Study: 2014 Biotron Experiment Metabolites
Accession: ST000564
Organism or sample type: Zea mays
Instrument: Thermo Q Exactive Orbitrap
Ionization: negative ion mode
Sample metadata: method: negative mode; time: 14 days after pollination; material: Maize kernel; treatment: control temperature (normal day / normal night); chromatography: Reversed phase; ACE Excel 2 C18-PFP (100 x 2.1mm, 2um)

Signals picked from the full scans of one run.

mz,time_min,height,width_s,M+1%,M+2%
168.028,0.83,1.9e5,2,-,-
231.010,0.83,1.8e5,2,-,-
116.928,0.83,1.6e5,3,-,-
97.029,0.83,1.1e5,4,-,-
75.008,0.84,4.8e5,3,-,-
131.083,0.84,4.3e5,2,-,-
216.939,0.84,4.0e5,2,-,-
164.039,0.84,3.9e5,2,-,-
486.194,0.84,3.4e5,2,-,-
580.068,0.84,3.1e5,2,-,-
162.077,0.84,2.9e5,3,-,-
416.141,0.84,2.4e5,3,-,-
280.103,0.84,1.8e5,2,-,-
322.082,0.84,1.5e5,2,-,-
224.921,0.84,1.4e5,2,-,-
126.944,0.84,1.3e5,1,-,-
317.108,0.84,4.7e5,2,-,-
73.029,0.84,4.5e5,4,-,-
343.124,0.84,4.1e5,2,-,-
158.978,0.84,3.8e5,1,-,-
307.115,0.84,3.8e5,2,-,-
354.152,0.84,3.7e5,2,-,-
344.102,0.84,3.3e5,2,-,-
120.012,0.84,3.1e5,2,-,-
251.989,0.84,3.0e5,2,-,-
212.921,0.84,2.9e5,1,-,-
163.025,0.84,2.3e5,6,-,-
282.065,0.84,1.8e5,4,-,-
481.976,0.84,1.8e5,2,-,-
369.110,0.84,1.7e5,2,-,-
334.125,0.84,1.6e5,2,-,-
87.045,0.84,1.5e5,4,-,-
179.305,0.84,1.4e5,3,-,-
215.991,0.84,1.3e5,2,-,-
237.055,0.84,1.1e5,2,-,-
128.010,0.84,6.5e4,3,-,-
312.130,0.85,4.8e5,1,-,-
293.049,0.85,4.7e5,2,-,-
579.026,0.85,4.2e5,4,-,-
253.012,0.85,3.9e5,2,-,-
300.076,0.85,2.7e5,2,-,-
268.086,0.85,2.2e5,2,-,-
359.120,0.85,2.0e5,2,-,-
260.088,0.85,1.7e5,3,-,-
72.016,0.85,1.4e5,5,-,-
83.024,0.85,1.2e5,2,-,-
160.062,0.85,1.2e5,3,-,-
157.037,0.85,4.2e5,1,-,-
164.072,0.85,2.8e5,2,-,-
176.056,0.85,2.1e5,2,-,-
283.103,0.85,1.9e5,2,-,-
205.035,0.85,1.4e5,3,-,-
208.083,0.85,1.2e5,5,-,-
202.072,0.85,1.2e5,4,-,-
371.119,0.86,4.0e5,6,-,-
563.147,0.86,3.1e5,3,-,-
555.133,0.86,2.8e5,1,-,-
461.170,0.86,2.3e5,1,-,-
564.064,0.86,1.8e5,3,-,-
118.999,0.86,1.3e5,3,-,-
537.166,0.86,4.8e5,4,-,-
203.020,0.86,3.9e5,3,-,-
474.182,0.86,3.5e5,2,-,-
233.078,0.86,2.2e5,3,-,-
587.087,0.86,1.5e5,3,-,-
460.067,0.86,1.4e5,2,-,-
272.000,0.86,1.3e5,2,-,-
501.194,0.87,4.3e5,2,-,-
524.161,0.87,3.6e5,2,-,-
387.905,0.87,3.1e5,3,-,-
522.149,0.87,2.9e5,2,-,-
386.319,0.87,1.9e5,2,-,-
233.114,0.87,1.4e5,2,-,-
203.067,0.87,7.2e4,2,-,-
780.190,0.87,3.8e5,2,76,-
732.711,0.87,3.6e5,3,61,-
644.650,0.87,3.5e5,2,-,-
236.077,0.87,2.5e5,3,-,-
794.704,0.87,2.4e5,2,-,-
322.044,0.87,2.3e5,2,-,-
977.764,0.87,2.3e5,1,-,-
623.644,0.87,2.1e5,2,-,-
768.137,0.87,1.9e5,4,-,-
802.182,0.87,1.7e5,2,-,-
114.056,0.87,1.7e5,3,-,-
261.073,0.87,1.5e5,3,-,-
884.733,0.87,1.4e5,2,-,-
604.069,0.87,7.4e4,3,-,-
896.740,0.88,4.8e5,2,65,-
545.220,0.88,4.7e5,3,-,-
631.125,0.88,3.8e5,2,-,-
388.097,0.88,3.4e5,2,-,-
503.161,0.88,2.9e5,2,-,-
966.755,0.88,2.8e5,3,-,-
382.135,0.88,2.2e5,3,-,-
203.104,0.88,1.9e5,2,-,-
815.267,0.88,1.8e5,2,-,-
515.208,0.88,1.7e5,3,-,-
610.134,0.88,1.5e5,2,-,-
978.265,0.88,7.8e4,2,-,-
903.267,0.88,4.3e5,3,38,-
428.141,0.88,3.3e5,3,-,-
404.998,0.88,1.5e5,3,-,-
493.123,0.88,1.4e5,3,-,-
386.332,0.88,7.5e4,3,-,-
155.046,0.88,6.3e4,5,-,-
177.034,0.89,2.8e5,5,-,-
418.128,0.89,1.6e5,3,-,-
528.167,0.89,1.4e5,4,-,-
845.277,0.89,1.2e5,3,-,-
453.101,0.89,4.9e5,8,-,-
442.017,0.89,2.1e5,3,-,-
450.128,0.89,1.5e5,4,-,-
589.078,0.89,1.4e5,2,-,-
142.998,0.89,1.2e5,5,-,-
99.008,0.90,2.6e5,9,-,-
463.045,0.90,2.1e5,3,-,-
85.029,0.90,2.0e5,2,-,-
441.072,0.90,1.8e5,2,-,-
512.102,0.90,1.6e5,2,-,-
112.004,0.90,1.1e5,3,-,-
165.077,0.90,1.1e5,3,-,-
592.210,0.90,5.8e4,2,-,-
123.009,0.90,1.3e5,5,-,-
112.988,0.90,1.2e5,3,-,-
457.106,0.90,1.1e5,1,-,-
134.047,0.90,1.1e5,3,-,-
797.217,0.90,1.1e5,2,-,-
173.093,0.90,1.0e5,2,-,-
103.040,0.90,9.9e4,7,-,-
505.988,0.90,9.0e4,6,-,-
116.035,0.90,8.2e4,1,-,-
96.009,0.90,5.5e4,3,-,-
75.008,0.91,4.3e5,2,-,-
425.070,0.91,3.2e5,3,-,-
555.036,0.91,3.0e5,3,-,-
703.100,0.91,2.9e5,3,31,-
751.213,0.91,2.8e5,5,-,-
819.155,0.91,2.3e5,4,-,-
103.003,0.91,2.1e5,2,-,-
112.015,0.91,1.9e5,3,-,-
539.063,0.91,1.9e5,3,-,-
98.024,0.91,1.6e5,3,-,-
158.978,0.91,1.1e5,3,-,-
130.958,0.91,5.4e4,3,-,-
162.982,0.91,5.0e4,4,-,-
372.123,0.91,4.3e4,2,-,-
120.038,0.91,2.6e5,4,-,-
174.956,0.91,2.1e5,4,-,-
283.067,0.91,2.0e5,3,-,-
196.054,0.91,1.9e5,4,-,-
528.105,0.91,1.7e5,9,-,-
229.081,0.91,1.3e5,4,-,-
146.065,0.91,1.3e5,4,-,-
508.160,0.91,1.2e5,3,-,-
211.082,0.91,9.5e4,4,-,-
897.152,0.91,9.4e4,2,-,-
513.155,0.91,9.0e4,3,-,-
127.040,0.91,8.5e4,4,-,-
367.104,0.92,4.0e5,3,-,-
325.125,0.92,3.3e5,3,-,-
868.231,0.92,3.1e5,3,-,-
228.064,0.92,2.6e5,5,-,-
300.130,0.92,2.2e5,3,-,-
358.107,0.92,1.9e5,6,-,-
180.931,0.92,1.8e5,3,-,-
154.062,0.92,1.8e5,3,-,-
219.014,0.92,1.7e5,4,-,-
83.024,0.92,1.6e5,3,-,-
295.065,0.92,1.5e5,3,-,-
342.983,0.92,1.4e5,3,-,-
230.007,0.92,1.3e5,2,-,-
514.126,0.92,1.2e5,7,-,-
366.109,0.92,8.9e4,2,-,-
783.066,0.92,8.5e4,4,-,-
174.088,0.92,8.5e4,3,-,-
213.049,0.92,4.8e4,4,-,-
257.087,0.92,4.7e4,3,-,-
517.162,0.92,4.3e4,3,-,-
299.098,0.93,4.5e5,3,-,-
284.099,0.93,4.5e5,3,-,-
131.046,0.93,4.3e5,4,-,-
667.149,0.93,3.8e5,5,-,-
421.006,0.93,3.7e5,5,-,-
193.071,0.93,3.0e5,5,-,-
369.121,0.93,2.8e5,3,-,-
537.149,0.93,2.5e5,3,15,-
286.114,0.93,1.9e5,3,-,-
373.135,0.93,1.9e5,5,-,-
347.074,0.93,1.5e5,4,-,-
148.050,0.93,1.4e5,4,-,-
575.019,0.93,1.4e5,3,-,-
151.007,0.93,1.3e5,3,-,-
164.957,0.93,1.3e5,4,-,-
685.101,0.93,1.2e5,2,-,-
907.172,0.93,1.0e5,2,-,-
122.025,0.93,9.8e4,9,-,-
315.093,0.93,9.3e4,2,-,-
311.109,0.93,9.0e4,3,-,-
527.121,0.93,8.8e4,5,-,-
